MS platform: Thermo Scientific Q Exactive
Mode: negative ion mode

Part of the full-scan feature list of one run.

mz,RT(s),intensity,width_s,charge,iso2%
667.531,165,1.4e6,5,1,13
404.309,165,6.7e5,10,-,-
659.546,165,6.4e5,6,1,-
411.193,165,5.6e5,9,1,-
666.535,165,4.3e5,4,-,-
389.291,166,4.6e8,8,1,3
365.246,166,1.0e7,7,1,30
375.275,166,2.5e6,9,1,3
157.123,166,2.4e6,6,1,-
329.269,166,1.8e6,8,1,-
241.063,166,1.1e6,8,-,-
409.195,166,6.5e5,8,-,-
487.399,166,4.4e5,4,-,-
389.047,166,3.6e6,6,1,3
238.941,166,1.2e6,7,1,-
431.301,166,1.0e6,7,1,-
390.047,166,8.5e5,8,1,-
242.059,166,6.4e5,8,-,-
239.179,166,5.9e5,4,-,-
361.259,167,6.4e6,7,-,-
114.936,167,4.8e5,5,-,-
413.197,168,6.3e5,7,-,-
227.201,168,6.2e5,8,-,-
389.043,169,2.1e6,3,-,-
362.263,169,1.3e6,7,-,-
143.107,169,6.0e5,2,-,-
473.217,169,5.8e6,7,1,4
114.936,169,6.6e5,4,-,-
158.061,170,1.5e6,9,1,-
202.051,170,7.2e5,6,-,-
433.316,171,4.9e5,6,1,-
101.024,171,4.4e5,2,-,-
143.107,171,9.9e5,5,1,-
165.040,174,7.2e6,6,1,7
225.062,174,4.3e6,6,1,7
149.009,174,8.2e5,6,1,6
135.045,174,8.2e5,11,1,-
174.056,174,4.4e5,5,1,-
226.061,174,4.4e5,6,-,-
166.040,174,7.5e5,6,1,4
